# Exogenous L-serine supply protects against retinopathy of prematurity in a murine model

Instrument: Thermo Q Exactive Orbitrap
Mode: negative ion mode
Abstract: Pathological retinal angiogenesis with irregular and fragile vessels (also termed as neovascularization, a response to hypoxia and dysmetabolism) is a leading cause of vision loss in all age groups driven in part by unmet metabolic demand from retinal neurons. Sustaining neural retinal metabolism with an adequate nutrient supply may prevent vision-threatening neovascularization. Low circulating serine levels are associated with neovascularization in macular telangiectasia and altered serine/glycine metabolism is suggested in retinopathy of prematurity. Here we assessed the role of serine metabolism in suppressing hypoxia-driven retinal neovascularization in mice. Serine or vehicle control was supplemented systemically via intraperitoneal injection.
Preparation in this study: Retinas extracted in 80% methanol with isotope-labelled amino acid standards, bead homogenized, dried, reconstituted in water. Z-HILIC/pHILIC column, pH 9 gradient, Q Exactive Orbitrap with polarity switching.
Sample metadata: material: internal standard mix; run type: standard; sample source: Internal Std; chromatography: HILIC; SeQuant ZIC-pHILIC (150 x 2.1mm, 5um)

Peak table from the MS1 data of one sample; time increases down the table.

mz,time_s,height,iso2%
274.8797,1145,1.3e4,-
257.9597,1145,9.7e3,-
78.3643,1145,6.6e3,-
354.8651,1145,6.4e3,-
154.9109,1146,1.8e4,-
216.9207,1148,1.3e4,-
212.9367,1148,1.1e4,-
118.9919,1149,1.6e4,-
76.9565,1149,1.4e4,-
293.8902,1150,3.6e4,-
156.9502,1152,1.7e4,-
268.9071,1152,9.9e3,-
84.9500,1152,7.8e3,-
115.0024,1152,6.5e3,-
161.0457,1158,1.2e4,-
299.1478,1160,6.1e3,-
154.9814,1163,1.6e4,-
119.0391,1163,1.6e4,-
76.9812,1163,1.4e4,-
252.9294,1163,7.5e3,-
161.0454,1164,6.4e3,-
188.9644,1165,2.8e4,-
134.9592,1165,1.1e4,-
84.4557,1165,7.1e3,-
175.9604,1165,6.1e3,-
172.9156,1167,3.6e4,-
154.9112,1167,1.8e4,-
118.9922,1167,1.6e4,-
149.0456,1167,1.6e4,-
76.9566,1167,1.6e4,-
187.0614,1167,1.4e4,-
146.0711,1167,1.3e4,-
173.0819,1167,1.0e4,-
106.0201,1167,9.8e3,-
139.0500,1167,6.2e3,-
173.0456,1168,1.0e4,-
137.0343,1168,9.9e3,-
140.9642,1168,9.3e3,-
174.0772,1168,7.0e3,-
236.9203,1168,6.3e3,-
134.0458,1170,7.1e3,-
84.4547,1172,7.3e3,-
172.9161,1174,3.4e4,-
154.9118,1174,1.6e4,-
119.0397,1174,1.2e4,-
258.9569,1174,7.5e3,-
84.4556,1175,8.1e3,-
167.9857,1176,6.2e3,-
161.0456,1178,1.3e4,-
173.9606,1178,8.2e3,-
165.0768,1178,7.2e3,-
137.0456,1178,6.7e3,-
176.9279,1181,2.4e4,-
149.0456,1181,1.4e4,-
190.9294,1181,8.0e3,-
294.8949,1181,6.4e3,-
119.0390,1182,1.6e4,-
117.0194,1182,1.1e4,-
108.0384,1182,1.0e4,-
89.0133,1182,1.0e4,-
172.9979,1183,3.2e4,-
76.9809,1183,1.4e4,-
116.0241,1183,1.1e4,-
212.0930,1183,7.0e3,-
168.9794,1185,1.9e4,-
154.9808,1185,1.7e4,-
226.9494,1185,1.4e4,-
173.0819,1185,1.0e4,-
232.8947,1185,6.3e3,-
152.9698,1186,1.5e4,-
78.3644,1186,7.1e3,-
270.8797,1187,8.1e3,-
118.0398,1190,2.6e4,-
135.0285,1190,2.4e4,-
149.0455,1190,1.2e4,-
116.9282,1190,9.4e3,-
214.9129,1190,7.9e3,-
150.9368,1192,1.5e4,-
172.9156,1193,3.6e4,-
118.9923,1193,1.6e4,-
76.9566,1193,1.5e4,-
78.3643,1193,6.9e3,-
228.9143,1194,1.7e4,-
197.9964,1194,1.1e4,-
154.9107,1196,1.7e4,-
234.9278,1196,1.1e4,-
184.9930,1197,1.8e4,-
99.0187,1197,6.6e3,-
175.0613,1199,2.3e4,-
124.0503,1199,2.2e4,-
107.0238,1199,2.2e4,-
148.9718,1199,1.6e4,-
216.0880,1199,1.3e4,-
146.0347,1199,1.0e4,-
106.0202,1199,9.5e3,-
173.0819,1199,8.5e3,-
230.1036,1199,7.0e3,-
178.0610,1199,6.4e3,-
250.9053,1200,1.2e4,-
175.9530,1200,1.1e4,-
